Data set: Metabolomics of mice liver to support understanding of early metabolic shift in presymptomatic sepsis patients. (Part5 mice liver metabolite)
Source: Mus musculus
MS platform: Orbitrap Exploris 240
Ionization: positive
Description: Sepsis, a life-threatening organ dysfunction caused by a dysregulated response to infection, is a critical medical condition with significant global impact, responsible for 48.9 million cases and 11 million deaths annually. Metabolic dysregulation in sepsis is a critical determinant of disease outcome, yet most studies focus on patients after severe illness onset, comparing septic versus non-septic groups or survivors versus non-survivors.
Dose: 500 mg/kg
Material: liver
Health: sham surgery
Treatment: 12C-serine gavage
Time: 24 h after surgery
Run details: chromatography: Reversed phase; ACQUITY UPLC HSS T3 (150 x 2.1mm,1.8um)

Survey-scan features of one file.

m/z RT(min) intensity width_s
445.224 9.19 2.4e5 3
749.033 9.19 2.2e5 4
336.311 9.20 1.9e6 4
443.205 9.20 1.9e6 4
709.285 9.20 1.4e6 7
886.291 9.20 9.5e5 3
319.284 9.20 8.6e5 4
459.179 9.20 8.6e5 4
416.268 9.20 8.5e5 4
789.203 9.20 5.7e5 11
886.728 9.20 2.3e5 7
698.265 9.20 1.9e5 8
746.510 9.21 2.2e6 10
834.334 9.21 1.5e6 9
291.253 9.21 1.3e6 8
709.084 9.21 9.7e5 10
308.280 9.21 5.4e5 8
326.378 9.21 5.0e5 3
834.569 9.21 4.7e5 13
749.505 9.21 4.6e5 9
255.232 9.21 3.5e5 12
709.635 9.21 3.3e5 13
835.743 9.21 3.1e5 16
712.130 9.21 2.6e5 5
708.631 9.21 2.6e5 7
484.384 9.21 2.5e5 7
192.972 9.21 2.2e5 70
709.335 9.22 1.5e6 10
746.668 9.22 1.3e6 10
709.485 9.22 7.8e5 11
783.982 9.22 6.1e5 8
352.306 9.22 5.7e5 6
335.279 9.22 5.4e5 8
784.203 9.22 4.4e5 10
711.828 9.22 3.2e5 6
745.720 9.22 3.0e5 7
440.358 9.22 2.6e5 7
751.559 9.22 2.5e5 6
748.399 9.22 2.4e5 5
88.968 9.22 2.3e5 86
273.185 9.23 1.3e6 4
709.235 9.23 1.1e6 8
746.353 9.23 9.8e5 7
709.185 9.23 9.2e5 17
709.135 9.23 8.7e5 8
886.229 9.23 7.5e5 7
675.510 9.23 6.9e5 7
787.759 9.23 6.8e5 8
886.478 9.23 6.8e5 8
675.701 9.23 6.6e5 6
835.508 9.23 6.5e5 8
742.772 9.23 6.4e5 10
834.040 9.23 6.0e5 10
746.931 9.23 5.4e5 14
675.653 9.23 4.8e5 9
710.284 9.23 4.6e5 5
742.982 9.23 4.5e5 8
785.368 9.23 4.1e5 7
790.865 9.23 4.0e5 7
396.332 9.23 3.6e5 8
742.666 9.23 3.3e5 7
835.625 9.23 3.3e5 14
353.266 9.23 3.1e5 8
745.562 9.23 3.0e5 6
746.616 9.24 1.9e6 8
746.563 9.24 1.7e6 12
834.274 9.24 1.7e6 9
746.721 9.24 1.4e6 7
746.773 9.24 1.2e6 6
746.405 9.24 1.2e6 8
834.157 9.24 1.1e6 8
945.442 9.24 6.6e5 6
789.259 9.24 6.5e5 7
835.567 9.24 6.0e5 10
675.605 9.24 5.9e5 10
830.096 9.24 5.2e5 12
786.979 9.24 4.7e5 7
790.482 9.24 4.1e5 8
945.643 9.24 3.7e5 9
711.533 9.24 3.7e5 7
749.298 9.24 3.5e5 8
881.791 9.24 3.3e5 7
881.976 9.24 2.8e5 7
788.094 9.25 1.9e6 8
746.457 9.25 1.9e6 9
787.927 9.25 1.6e6 12
834.215 9.25 1.3e6 10
709.436 9.25 1.2e6 9
394.280 9.25 1.1e6 5
834.451 9.25 1.0e6 8
790.979 9.25 7.4e5 6
945.375 9.25 6.3e5 11
749.402 9.25 6.0e5 5
945.242 9.25 5.8e5 6
886.102 9.25 5.7e5 11
747.930 9.25 5.1e5 6
789.147 9.25 4.9e5 10
708.386 9.25 4.6e5 7
710.334 9.25 3.7e5 8
705.833 9.25 3.7e5 11
750.453 9.25 3.1e5 3
714.077 9.25 3.0e5 5
746.249 9.25 2.7e5 7
711.680 9.25 2.4e5 7
313.178 9.26 1.8e6 4
834.511 9.26 1.2e6 6
834.393 9.26 1.2e6 8
292.248 9.26 1.2e6 4
789.314 9.26 8.4e5 5
886.415 9.26 7.6e5 5
747.824 9.26 7.5e5 7
749.348 9.26 6.6e5 8
881.851 9.26 5.5e5 5
95.085 9.26 4.2e5 7
748.612 9.26 4.1e5 7
945.175 9.26 4.0e5 8
743.035 9.26 3.9e5 10
830.213 9.26 3.4e5 11
745.824 9.26 3.3e5 5
833.211 9.26 3.3e5 4
749.611 9.26 3.3e5 7
415.210 9.26 2.8e5 4
678.172 9.26 2.7e5 5
705.935 9.26 2.5e5 3
571.418 9.27 2.1e6 3
359.243 9.27 1.9e6 5
788.038 9.27 1.7e6 10
787.871 9.27 1.3e6 13
784.034 9.27 1.1e6 3
465.249 9.27 1.0e6 4
747.666 9.27 1.0e6 5
788.316 9.27 7.2e5 5
945.310 9.27 6.7e5 7
712.081 9.27 6.7e5 8
746.880 9.27 6.4e5 12
789.371 9.27 6.4e5 11
887.730 9.27 6.1e5 2
790.922 9.27 5.3e5 8
834.627 9.27 5.2e5 10
711.931 9.27 5.2e5 7
784.092 9.27 5.2e5 11
790.754 9.27 5.2e5 5
711.981 9.27 5.1e5 9
747.614 9.27 4.9e5 15
109.101 9.27 4.9e5 5
945.708 9.27 4.8e5 6
675.557 9.27 4.8e5 14
946.774 9.27 4.8e5 6
318.244 9.27 4.3e5 3
887.664 9.27 4.2e5 8
301.218 9.27 4.0e5 3
837.505 9.27 3.9e5 7
385.292 9.27 3.8e5 3
750.611 9.27 3.8e5 6
323.200 9.27 3.5e5 4
742.928 9.27 3.4e5 12
201.185 9.27 3.3e5 3
789.481 9.27 3.3e5 11
750.294 9.27 3.3e5 5
835.332 9.27 3.1e5 7
749.242 9.27 2.8e5 8
787.815 9.28 1.5e6 7
487.231 9.28 1.2e6 4
834.098 9.28 1.1e6 10
886.353 9.28 9.4e5 10
886.541 9.28 9.2e5 9
886.165 9.28 7.0e5 7
363.311 9.28 6.1e5 4
709.536 9.28 5.9e5 5
742.824 9.28 5.5e5 5
705.732 9.28 5.2e5 11
829.978 9.28 4.8e5 10
746.298 9.28 4.8e5 10
833.979 9.28 4.7e5 8
784.147 9.28 4.6e5 16
783.924 9.28 4.0e5 18
789.428 9.28 3.9e5 10
837.448 9.28 3.8e5 11
310.238 9.28 3.6e5 3
747.037 9.28 3.5e5 5
837.329 9.28 3.4e5 5
791.197 9.28 3.0e5 5
831.510 9.28 2.9e5 7
637.468 9.28 2.6e5 21
747.511 9.28 2.6e5 8
837.620 9.28 2.3e5 11
268.227 9.30 1.0e6 3
747.772 9.30 8.2e5 8
788.368 9.30 4.1e5 3
233.190 9.30 3.9e5 3
191.179 9.31 7.5e5 5
710.383 9.31 6.5e5 9
742.875 9.31 4.6e5 3
373.306 9.32 6.3e5 3
787.700 9.34 2.9e5 4
429.319 9.35 6.3e5 3
531.257 9.35 5.9e5 3
705.633 9.35 2.0e5 5
387.274 9.36 6.1e5 9
542.324 9.38 4.9e5 4
